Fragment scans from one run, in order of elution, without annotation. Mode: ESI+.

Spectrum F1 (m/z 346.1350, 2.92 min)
Peak peak_mz I
1 346.134 53
2 344.153 78
3 330.186 69
4 330.145 33
5 301.127 40
6 300.127 100
7 288.139 35
8 283.104 58
9 280.141 32
10 272.095 33
11 254.123 40
12 237.094 62
13 227.107 34
14 219.085 65
15 218.093 36
16 209.097 46
17 201.127 32
18 199.119 33
19 195.086 68
20 187.106 48
21 177.072 37
22 175.119 33
23 174.097 40
24 148.079 32
25 133.078 39
26 129.105 40
27 128.071 39
28 120.084 56

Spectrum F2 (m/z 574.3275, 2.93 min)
Peak peak_mz I
1 572.230 19
2 443.234 20
3 414.270 17
4 370.168 17
5 344.160 34
6 327.134 27
7 316.162 35
8 285.119 17
9 273.124 100
10 256.097 28
11 252.105 17
12 245.108 25
13 244.133 28
14 241.088 18
15 231.174 18
16 230.158 17
17 229.120 40
18 216.102 73
19 215.142 28
20 201.126 29
21 197.131 19
22 187.110 30
23 183.115 22
24 173.132 22
25 143.118 22
26 141.056 18
27 136.080 30
28 129.106 18

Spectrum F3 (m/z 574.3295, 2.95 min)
Peak peak_mz I
1 559.238 17
2 443.232 23
3 425.207 22
4 398.216 16
5 344.162 71
6 316.163 30
7 299.139 16
8 274.125 19
9 273.125 100
10 245.112 20
11 233.161 18
12 229.153 20
13 228.133 24
14 217.085 29
15 216.100 52
16 215.145 17
17 213.162 20
18 203.141 25
19 201.124 44
20 199.073 15
21 187.111 34
22 186.088 19
23 182.085 18
24 181.061 15
25 173.130 18
26 171.117 19
27 155.074 18
28 105.068 21

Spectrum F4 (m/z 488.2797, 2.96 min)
Peak peak_mz I
1 486.216 43
2 486.184 33
3 471.183 32
4 336.113 55
5 300.163 70
6 258.116 39
7 243.136 59
8 242.153 36
9 240.098 34
10 229.123 37
11 226.120 35
12 215.142 100
13 203.108 38
14 201.129 39
15 197.133 55
16 194.081 32
17 192.072 35
18 188.072 35
19 173.130 41
20 173.097 38
21 168.082 36
22 147.078 34
23 143.121 67
24 139.042 38
25 132.104 63
26 130.051 45
27 129.103 37
28 102.058 37

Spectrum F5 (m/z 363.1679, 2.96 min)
Peak peak_mz I
1 363.167 23
2 325.071 5
3 305.161 5
4 283.063 10
5 270.080 5
6 265.160 8
7 255.070 10
8 239.071 5
9 233.049 6
10 221.133 11
11 219.153 23
12 204.106 7
13 185.167 7
14 182.091 5
15 176.075 5
16 165.059 6
17 163.044 12
18 161.063 5
19 160.046 100
20 157.135 15
21 147.048 6
22 139.043 7
23 136.077 14
24 135.046 6
25 128.073 5
26 120.084 6
27 114.040 38
28 113.035 8

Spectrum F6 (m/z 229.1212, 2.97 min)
Peak peak_mz I
1 216.112 11
2 213.095 14
3 212.037 10
4 196.078 18
5 188.069 12
6 186.095 13
7 184.088 12
8 183.093 15
9 169.092 31
10 168.141 27
11 168.082 49
12 165.088 16
13 159.066 15
14 158.099 100
15 157.091 20
16 156.082 28
17 155.074 14
18 154.067 22
19 146.060 15
20 144.079 19
21 143.076 65
22 142.068 14
23 139.100 10
24 134.065 17
25 130.066 17
26 129.060 19
27 122.020 10
28 120.082 10

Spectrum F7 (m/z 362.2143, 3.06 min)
Peak peak_mz I
1 253.089 11
2 239.072 9
3 235.078 20
4 221.133 4
5 219.153 10
6 211.078 4
7 207.084 6
8 185.166 5
9 163.041 5
10 160.045 100
11 142.035 8
12 136.075 7
13 129.104 5
14 123.046 5
15 120.083 23
16 116.073 6
17 114.039 48
18 113.036 7

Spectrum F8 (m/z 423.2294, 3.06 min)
Peak peak_mz I
1 421.217 24
2 406.163 13
3 375.201 19
4 309.164 13
5 307.167 15
6 278.153 15
7 275.101 12
8 274.117 13
9 265.127 20
10 247.110 31
11 246.126 37
12 229.160 17
13 207.071 12
14 206.083 23
15 202.089 21
16 193.097 15
17 190.133 12
18 188.076 13
19 187.077 14
20 183.091 15
21 169.095 21
22 164.079 13
23 136.077 100
24 128.074 17
25 121.086 14
26 120.084 13
27 110.070 16
28 107.048 19

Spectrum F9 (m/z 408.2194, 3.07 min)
Peak peak_mz I
1 408.216 28
2 392.157 18
3 365.190 17
4 296.138 19
5 295.134 24
6 284.153 17
7 263.147 17
8 250.122 19
9 234.073 17
10 233.167 21
11 233.093 23
12 232.103 20
13 210.101 16
14 205.098 19
15 204.110 19
16 204.068 24
17 201.123 17
18 191.074 18
19 188.068 24
20 180.070 19
21 163.038 21
22 146.062 20
23 136.077 48
24 130.056 18
25 129.103 26
26 120.083 100
27 110.072 16
28 102.060 19

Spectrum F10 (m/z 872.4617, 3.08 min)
Peak peak_mz I
1 872.464 41
2 696.370 13
3 673.346 11
4 672.346 45
5 615.318 34
6 568.319 10
7 511.291 21
8 496.262 11
9 493.285 23
10 483.302 15
11 394.216 8
12 385.223 13
13 379.240 8
14 377.190 11
15 368.194 8
16 366.118 13
17 362.177 8
18 311.177 10
19 290.149 12
20 289.145 100
21 283.183 10
22 271.132 31
23 189.081 10
24 171.068 10
25 160.045 23
26 156.067 9
27 129.056 10
28 116.072 26

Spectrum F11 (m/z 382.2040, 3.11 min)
Peak peak_mz I
1 366.137 14
2 364.236 12
3 314.183 16
4 269.165 22
5 253.104 15
6 239.135 13
7 233.167 17
8 224.115 25
9 223.110 79
10 217.102 13
11 204.104 37
12 186.131 12
13 179.092 14
14 178.091 16
15 176.073 12
16 174.061 14
17 168.078 13
18 162.096 18
19 160.076 31
20 145.082 12
21 137.080 13
22 136.078 100
23 135.069 14
24 132.082 12
25 129.106 32
26 123.047 14
27 120.083 71
28 108.047 12

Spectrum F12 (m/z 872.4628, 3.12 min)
Peak peak_mz I
1 872.465 23
2 672.339 22
3 615.318 20
4 511.287 14
5 435.199 16
6 418.168 11
7 344.165 10
8 311.170 14
9 290.150 19
10 289.144 100
11 286.151 10
12 272.129 10
13 271.133 75
14 263.146 10
15 230.116 12
16 229.123 13
17 189.074 28
18 187.109 13
19 174.079 13
20 171.068 23
21 161.051 10
22 160.046 42
23 156.069 32
24 155.085 12
25 146.084 15
26 129.058 17
27 128.076 14
28 116.073 33

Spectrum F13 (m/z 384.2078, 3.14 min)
Peak peak_mz I
1 382.184 27
2 345.179 19
3 340.112 27
4 339.147 21
5 322.117 23
6 310.149 18
7 267.114 16
8 255.099 20
9 240.097 18
10 223.111 53
11 219.141 16
12 212.109 16
13 205.104 28
14 204.106 90
15 199.116 20
16 185.104 17
17 183.084 20
18 178.091 21
19 169.094 18
20 164.076 17
21 155.084 18
22 146.064 22
23 143.120 38
24 136.078 59
25 131.093 17
26 129.105 69
27 121.091 26
28 120.083 100

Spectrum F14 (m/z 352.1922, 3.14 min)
Peak peak_mz I
1 350.211 5
2 350.166 7
3 293.133 6
4 281.133 9
5 280.129 6
6 275.119 8
7 263.120 6
8 249.107 6
9 225.090 7
10 207.119 9
11 193.100 17
12 182.084 6
13 166.091 5
14 164.068 6
15 163.088 8
16 159.115 24
17 152.073 17
18 150.057 19
19 139.041 5
20 137.081 9
21 136.078 100
22 134.063 14
23 132.081 5
24 130.089 7
25 130.067 10
26 129.105 6
27 120.083 21
28 119.051 8

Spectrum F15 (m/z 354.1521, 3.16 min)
Peak peak_mz I
1 352.135 19
2 293.133 34
3 292.151 27
4 281.134 37
5 280.125 21
6 279.116 21
7 275.123 34
8 267.116 20
9 263.123 22
10 249.105 26
11 225.089 31
12 215.098 17
13 207.078 32
14 193.099 22
15 181.173 23
16 169.065 20
17 166.086 26
18 165.058 20
19 163.090 25
20 159.115 100
21 152.073 51
22 150.058 72
23 136.077 92
24 134.064 23
25 130.068 50
26 124.077 23
27 120.083 43
28 114.093 21

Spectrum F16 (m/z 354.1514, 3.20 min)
Peak peak_mz I
1 334.164 18
2 310.154 17
3 293.135 33
4 292.151 16
5 281.132 37
6 280.126 17
7 279.120 32
8 275.123 33
9 263.121 22
10 262.120 19
11 249.108 29
12 225.092 49
13 208.102 17
14 207.080 16
15 193.173 19
16 181.173 51
17 163.089 73
18 161.076 17
19 159.114 32
20 152.074 97
21 150.058 100
22 146.065 20
23 138.063 20
24 136.078 50
25 134.063 45
26 130.068 85
27 122.063 21
28 120.082 28

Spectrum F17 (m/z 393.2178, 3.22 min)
Peak peak_mz I
1 393.217 100
2 391.174 9
3 348.135 8
4 322.179 8
5 318.135 9
6 295.168 8
7 290.170 8
8 277.127 11
9 276.136 9
10 274.113 8
11 264.113 12
12 255.068 8
13 249.163 14
14 226.128 7
15 223.066 9
16 216.110 9
17 211.124 9
18 202.087 9
19 199.057 8
20 185.167 13
21 179.098 8
22 171.079 8
23 166.084 16
24 152.073 9
25 136.079 28
26 129.104 9
27 120.084 19
28 110.074 7

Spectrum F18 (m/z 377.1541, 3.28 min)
Peak peak_mz I
1 377.153 35
2 359.144 6
3 244.096 14
4 243.093 100
5 233.171 9
6 216.081 9
7 200.083 6
8 198.070 5
9 173.093 5
10 172.090 17
11 170.122 4
12 136.077 5
13 120.084 9

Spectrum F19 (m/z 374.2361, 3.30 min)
Peak peak_mz I
1 372.157 13
2 330.183 12
3 245.190 11
4 243.092 73
5 233.170 22
6 216.145 11
7 216.080 11
8 215.143 100
9 214.158 16
10 203.080 12
11 197.133 96
12 196.149 28
13 188.071 12
14 172.090 19
15 170.120 24
16 169.137 20
17 162.062 14
18 159.092 15
19 152.110 16
20 142.072 12
21 141.068 16
22 133.068 11
23 132.104 15
24 129.104 24
25 129.067 52
26 120.082 13
27 119.051 13
28 102.058 25

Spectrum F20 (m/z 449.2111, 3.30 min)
Peak peak_mz I
1 449.207 100
2 447.205 24
3 430.170 24
4 342.122 23
5 320.157 22
6 316.127 25
7 295.104 25
8 261.088 39
9 247.118 24
10 215.142 47
11 213.079 22
12 199.148 24
13 187.114 48
14 187.078 23
15 183.118 26
16 180.103 23
17 174.093 27
18 171.079 24
19 170.063 25
20 167.087 24
21 159.094 23
22 152.074 24
23 148.077 25
24 143.118 23
25 138.094 28
26 136.078 33
27 129.103 33
28 120.085 40

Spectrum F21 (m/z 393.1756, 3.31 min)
Peak peak_mz I
1 393.172 92
2 377.128 44
3 374.168 37
4 374.128 31
5 347.135 48
6 290.095 29
7 266.096 30
8 265.105 29
9 264.113 50
10 236.117 32
11 233.133 31
12 231.115 35
13 216.106 32
14 201.128 81
15 201.100 31
16 191.117 34
17 179.095 32
18 177.059 59
19 175.092 30
20 169.135 69
21 166.090 73
22 149.061 30
23 139.042 30
24 136.077 100
25 130.070 80
26 129.103 45
27 120.084 88
28 110.075 50

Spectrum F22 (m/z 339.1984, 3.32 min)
Peak peak_mz I
1 339.198 64
2 321.044 19
3 292.161 24
4 275.146 26
5 255.139 49
6 237.106 23
7 229.157 20
8 217.089 19
9 211.144 22
10 210.117 39
11 203.094 25
12 201.099 22
13 196.104 24
14 194.122 41
15 192.105 100
16 186.094 19
17 185.117 26
18 166.089 22
19 164.071 32
20 163.091 21
21 153.100 24
22 148.080 20
23 146.065 20
24 136.078 22
25 129.105 33
26 129.068 18
27 126.057 50
28 120.084 33

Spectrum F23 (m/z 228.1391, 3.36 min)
Peak peak_mz I
1 200.095 6
2 199.090 53
3 182.082 18
4 181.080 100
5 155.069 5
6 154.069 44
7 153.060 4
8 145.070 5

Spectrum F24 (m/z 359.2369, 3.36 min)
Peak peak_mz I
1 357.193 11
2 357.155 8
3 344.164 10
4 299.065 8
5 258.164 7
6 252.107 7
7 242.117 7
8 227.124 8
9 219.154 11
10 201.148 10
11 201.129 17
12 200.144 100
13 187.111 8
14 184.134 8
15 183.117 29
16 176.074 9
17 175.076 8
18 166.091 22
19 156.120 11
20 156.085 15
21 155.120 61
22 142.111 12
23 141.105 42
24 138.096 13
25 136.076 15
26 132.103 9
27 120.084 11
28 110.029 9

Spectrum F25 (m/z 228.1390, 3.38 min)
Peak peak_mz I
1 209.079 5
2 200.094 9
3 199.091 57
4 183.113 4
5 182.084 23
6 181.081 100
7 179.065 4
8 155.067 10
9 154.068 45
10 153.061 4
11 127.059 5
12 120.082 5
13 110.075 4

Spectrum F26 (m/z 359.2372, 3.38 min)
Peak peak_mz I
1 357.221 11
2 357.195 13
3 325.181 17
4 299.061 56
5 255.172 19
6 245.193 10
7 244.134 11
8 231.033 11
9 201.130 45
10 200.144 100
11 183.116 58
12 181.068 12
13 166.092 21
14 156.105 16
15 156.085 30
16 155.120 89
17 141.106 71
18 138.093 27
19 137.027 24
20 136.078 12
21 134.067 12
22 132.103 12
23 129.104 11
24 120.083 25
25 113.111 18
26 110.075 10
27 110.026 15
28 98.028 11

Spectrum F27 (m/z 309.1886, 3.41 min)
Peak peak_mz I
1 309.189 57
2 307.172 36
3 272.141 19
4 264.124 22
5 263.186 18
6 263.122 22
7 262.111 19
8 215.124 20
9 199.071 26
10 194.091 18
11 189.079 23
12 188.075 28
13 187.084 24
14 179.122 31
15 178.092 25
16 163.100 19
17 162.089 19
18 160.081 22
19 158.065 20
20 150.095 22
21 149.067 26
22 146.063 20
23 139.043 23
24 136.079 34
25 130.065 27
26 120.083 28
27 110.075 32
28 96.047 100

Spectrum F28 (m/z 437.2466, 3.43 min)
Peak peak_mz I
1 437.247 100
2 435.229 3
3 435.187 3
4 337.141 2
5 327.127 2
6 321.149 2
7 314.154 2
8 301.158 2
9 295.176 2
10 294.160 4
11 293.157 16
12 279.192 2
13 260.100 2
14 235.150 2
15 231.094 2
16 230.085 3
17 217.095 2
18 213.093 2
19 189.077 3
20 182.123 2
21 155.080 2
22 154.092 2
23 136.078 3
24 134.095 2
25 130.088 2
26 120.083 7
27 116.074 3
28 96.046 2

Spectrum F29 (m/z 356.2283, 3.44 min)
Peak peak_mz I
1 354.148 22
2 338.142 17
3 338.112 15
4 299.062 100
5 295.124 17
6 280.130 19
7 279.126 13
8 271.067 18
9 263.119 13
10 250.110 14
11 231.036 24
12 225.094 17
13 215.094 13
14 205.055 16
15 200.143 19
16 181.101 14
17 166.091 19
18 164.074 14
19 163.091 16
20 154.092 13
21 152.073 26
22 150.059 25
23 141.105 13
24 137.028 40
25 136.078 28
26 130.069 28
27 129.109 17
28 120.084 24

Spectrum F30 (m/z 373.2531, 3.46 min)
Peak peak_mz I
1 371.177 15
2 356.230 14
3 327.116 41
4 311.148 15
5 270.101 24
6 266.082 13
7 233.171 15
8 225.132 17
9 224.144 22
10 223.163 15
11 215.143 22
12 214.159 36
13 197.133 90
14 196.149 100
15 180.106 15
16 169.137 18
17 160.080 15
18 160.045 14
19 159.094 16
20 141.067 16
21 137.061 13
22 136.080 20
23 132.104 14
24 129.106 15
25 129.071 19
26 120.084 20
27 110.073 13
28 108.049 17

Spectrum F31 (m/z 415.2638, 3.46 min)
Peak peak_mz I
1 413.181 22
2 399.163 31
3 398.143 20
4 297.088 22
5 276.130 31
6 273.136 24
7 269.091 21
8 236.104 21
9 229.161 46
10 216.106 41
11 215.148 27
12 204.108 19
13 201.075 36
14 186.131 24
15 180.105 26
16 174.063 26
17 172.081 28
18 161.064 21
19 159.115 35
20 156.078 27
21 138.095 100
22 136.078 36
23 134.097 20
24 132.105 24
25 132.082 20
26 129.106 23
27 120.085 20
28 110.076 26

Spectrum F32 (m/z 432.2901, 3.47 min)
Peak peak_mz I
1 430.196 36
2 430.172 38
3 386.146 38
4 308.148 34
5 287.109 40
6 284.091 35
7 270.130 52
8 241.096 39
9 221.134 51
10 215.145 52
11 213.165 38
12 191.083 35
13 189.130 37
14 189.083 40
15 188.075 100
16 183.114 53
17 181.053 44
18 180.104 36
19 173.134 56
20 163.044 36
21 159.094 50
22 157.138 41
23 143.123 53
24 138.093 45
25 132.109 41
26 132.083 53
27 123.047 35
28 120.082 69

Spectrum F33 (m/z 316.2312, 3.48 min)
Peak peak_mz I
1 314.151 8
2 300.130 10
3 271.122 7
4 249.140 10
5 245.192 13
6 242.061 8
7 240.107 7
8 204.115 8
9 202.093 8
10 188.127 11
11 188.075 33
12 186.109 16
13 185.132 9
14 164.078 10
15 162.098 7
16 160.082 11
17 159.095 13
18 158.154 11
19 157.138 100
20 149.067 8
21 146.064 17
22 144.084 9
23 134.073 10
24 132.104 23
25 132.085 10
26 130.070 10
27 123.047 7
28 120.085 13

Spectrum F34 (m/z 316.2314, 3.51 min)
Peak peak_mz I
1 314.149 18
2 300.130 15
3 299.151 17
4 298.121 12
5 272.135 20
6 271.156 15
7 257.108 14
8 256.101 15
9 245.192 14
10 226.089 12
11 222.076 12
12 214.060 14
13 205.101 17
14 203.146 19
15 188.075 52
16 186.100 21
17 185.132 27
18 161.057 12
19 159.092 20
20 158.149 25
21 157.137 100
22 156.141 13
23 146.064 16
24 144.085 17
25 132.105 23
26 129.108 16
27 120.082 14
28 110.064 16

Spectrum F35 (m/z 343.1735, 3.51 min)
Peak peak_mz I
1 343.176 56
2 341.161 22
3 324.129 15
4 285.082 13
5 280.104 13
6 267.070 24
7 265.094 25
8 239.077 21
9 233.149 13
10 231.175 18
11 218.121 13
12 215.141 14
13 199.185 16
14 188.077 25
15 187.150 52
16 166.089 25
17 163.045 13
18 147.068 18
19 147.047 16
20 146.064 100
21 144.084 13
22 142.125 21
23 137.063 18
24 136.079 17
25 132.106 14
26 128.052 21
27 120.084 60
28 96.047 56

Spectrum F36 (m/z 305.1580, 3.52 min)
Peak peak_mz I
1 287.146 7
2 237.142 5
3 167.067 4
4 166.065 6
5 161.083 10
6 160.080 100
7 142.068 4
8 132.084 7
9 120.083 26
10 110.074 13
11 103.057 6

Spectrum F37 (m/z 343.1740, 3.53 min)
Peak peak_mz I
1 343.175 43
2 341.157 11
3 297.174 11
4 297.123 15
5 285.083 12
6 282.084 15
7 267.073 14
8 265.094 27
9 253.095 12
10 239.077 10
11 235.083 11
12 231.175 12
13 199.184 12
14 192.069 15
15 188.075 14
16 187.146 12
17 185.168 33
18 180.070 10
19 166.091 13
20 147.067 10
21 146.063 100
22 137.063 12
23 129.106 12
24 128.054 19
25 120.084 68
26 110.072 13
27 103.059 12
28 96.048 52

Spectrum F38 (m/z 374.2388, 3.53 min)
Peak peak_mz I
1 372.200 22
2 372.157 22
3 330.138 15
4 315.180 23
5 255.049 22
6 245.194 17
7 243.142 27
8 242.155 19
9 240.140 15
10 231.155 15
11 216.145 32
12 215.145 97
13 199.186 20
14 197.133 100
15 196.149 17
16 192.101 15
17 189.074 22
18 188.074 21
19 170.120 18
20 168.088 14
21 160.048 26
22 159.098 21
23 144.085 16
24 132.105 30
25 120.084 23
26 116.076 14
27 107.051 16
28 102.058 31

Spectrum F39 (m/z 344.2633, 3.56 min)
Peak peak_mz I
1 342.174 17
2 328.130 9
3 298.121 9
4 297.121 15
5 285.087 12
6 275.097 16
7 267.071 17
8 265.094 27
9 245.192 20
10 239.077 29
11 237.095 8
12 233.156 14
13 233.065 12
14 223.078 10
15 213.167 15
16 203.091 9
17 199.186 13
18 188.076 13
19 187.149 25
20 185.170 100
21 183.152 13
22 166.088 10
23 146.064 14
24 142.125 13
25 132.105 13
26 120.083 31
27 107.051 8
28 96.046 9

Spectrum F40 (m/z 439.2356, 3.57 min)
Peak peak_mz I
1 439.236 26
2 437.245 18
3 437.183 11
4 349.095 9
5 323.108 8
6 317.164 32
7 316.162 100
8 299.143 7
9 298.152 16
10 265.110 13
11 244.137 24
12 243.132 22
13 242.124 25
14 225.095 7
15 215.145 8
16 200.122 8
17 197.104 7
18 180.107 8
19 166.095 9
20 162.060 7
21 160.044 8
22 150.092 8
23 147.097 7
24 138.095 10
25 136.080 12
26 129.106 9
27 124.080 10
28 107.051 7

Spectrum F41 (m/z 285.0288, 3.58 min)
Peak peak_mz I
1 158.014 5
2 157.016 8
3 156.016 97
4 132.017 7
5 130.021 19
6 109.050 9
7 108.048 100
8 92.053 17

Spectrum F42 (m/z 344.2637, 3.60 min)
Peak peak_mz I
1 342.210 53
2 342.148 17
3 283.112 22
4 275.095 22
5 265.093 16
6 254.121 15
7 245.195 27
8 234.115 16
9 233.153 22
10 229.160 59
11 193.130 17
12 188.074 24
13 187.151 31
14 185.170 100
15 183.152 25
16 170.066 19
17 165.109 16
18 161.064 22
19 160.080 18
20 159.095 32
21 148.049 15
22 146.064 22
23 142.127 18
24 137.069 20
25 132.104 25
26 132.083 42
27 130.068 16
28 120.084 24

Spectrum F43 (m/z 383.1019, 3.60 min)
Peak peak_mz I
1 339.112 6
2 293.105 5
3 189.072 7
4 178.054 17
5 174.062 18
6 162.044 6
7 161.050 6
8 160.047 88
9 146.067 4
10 128.056 24
11 122.034 8
12 121.032 100
13 120.084 6
14 114.041 27

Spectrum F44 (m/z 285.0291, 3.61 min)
Peak peak_mz I
1 157.020 6
2 156.016 76
3 132.017 6
4 130.020 15
5 109.052 10
6 108.048 100
7 92.052 16

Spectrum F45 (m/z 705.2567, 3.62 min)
Peak peak_mz I
1 556.202 9
2 546.213 17
3 529.191 26
4 470.151 8
5 366.121 17
6 350.096 9
7 349.095 28
8 340.136 9
9 339.107 35
10 338.124 11
11 324.118 24
12 323.116 100
13 321.101 9
14 312.111 16
15 311.111 63
16 295.120 14
17 277.109 9
18 229.069 20
19 217.067 17
20 207.082 8
21 191.090 21
22 190.061 8
23 189.073 39
24 174.064 29
25 160.047 35
26 156.015 8
27 122.064 31
28 120.083 8

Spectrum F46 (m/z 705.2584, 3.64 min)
Peak peak_mz I
1 705.250 22
2 556.205 19
3 546.217 19
4 529.193 26
5 498.145 13
6 470.151 17
7 366.121 14
8 356.131 12
9 350.097 10
10 349.095 32
11 340.139 16
12 339.107 33
13 338.121 17
14 325.111 12
15 324.120 14
16 323.114 100
17 312.112 22
18 311.112 82
19 275.076 10
20 229.156 10
21 229.070 11
22 217.067 17
23 191.087 31
24 189.074 64
25 174.064 22
26 160.047 32
27 134.066 9
28 122.064 33

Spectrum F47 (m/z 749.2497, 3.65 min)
Peak peak_mz I
1 557.203 11
2 546.220 11
3 529.189 24
4 498.152 15
5 366.123 27
6 351.098 11
7 350.097 11
8 349.096 38
9 340.147 12
10 340.113 15
11 339.109 31
12 338.122 19
13 324.116 20
14 323.115 100
15 312.118 18
16 311.111 75
17 277.108 11
18 275.073 11
19 254.087 13
20 229.070 13
21 217.067 19
22 207.085 11
23 191.089 30
24 189.072 56
25 174.062 15
26 162.058 11
27 160.047 28
28 122.064 39

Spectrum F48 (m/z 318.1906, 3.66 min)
Peak peak_mz I
1 301.165 7
2 188.077 20
3 170.064 28
4 160.100 14
5 159.097 100
6 146.065 10
7 145.088 7
8 144.085 40
9 143.076 5
10 142.069 19
11 132.084 53
12 131.073 4
13 130.069 18
14 118.069 5
15 117.061 9
16 115.057 10
17 110.078 4

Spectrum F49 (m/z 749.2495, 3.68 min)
Peak peak_mz I
1 747.360 25
2 529.197 24
3 383.101 25
4 367.128 24
5 366.121 26
6 349.096 77
7 340.148 32
8 339.106 46
9 336.167 69
10 323.117 100
11 318.188 39
12 312.115 44
13 311.111 100
14 298.153 47
15 295.118 24
16 229.164 26
17 229.071 24
18 213.169 30
19 201.127 24
20 191.091 42
21 189.074 78
22 174.065 44
23 160.047 62
24 156.016 27
25 155.074 35
26 136.079 37
27 128.055 27
28 122.064 47

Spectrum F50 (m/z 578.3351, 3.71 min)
Peak peak_mz I
1 576.256 11
2 361.223 10
3 356.230 10
4 350.149 10
5 343.204 11
6 316.197 12
7 282.191 13
8 280.142 20
9 279.142 100
10 266.119 10
11 254.159 11
12 234.122 11
13 230.121 13
14 227.186 11
15 215.146 22
16 213.165 21
17 201.126 30
18 199.186 14
19 188.150 16
20 187.148 54
21 185.167 13
22 183.117 23
23 173.134 15
24 159.082 14
25 150.064 10
26 136.079 12
27 132.103 11
28 120.085 15

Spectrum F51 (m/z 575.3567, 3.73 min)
Peak peak_mz I
1 573.306 22
2 573.271 39
3 331.139 24
4 321.128 29
5 320.168 20
6 279.139 46
7 255.076 22
8 245.124 25
9 233.156 21
10 230.119 28
11 229.158 23
12 229.123 26
13 226.116 21
14 217.085 24
15 215.144 100
16 213.168 32
17 203.142 26
18 199.113 22
19 187.150 55
20 186.173 23
21 185.170 98
22 183.116 24
23 180.106 30
24 166.090 22
25 159.084 29
26 136.081 58
27 132.105 34
28 130.089 22

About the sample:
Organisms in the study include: Homo sapiens, Rattus norvegicus
MS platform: maXis
Preparation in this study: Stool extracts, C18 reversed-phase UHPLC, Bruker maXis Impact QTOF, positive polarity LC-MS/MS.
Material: stool
Method: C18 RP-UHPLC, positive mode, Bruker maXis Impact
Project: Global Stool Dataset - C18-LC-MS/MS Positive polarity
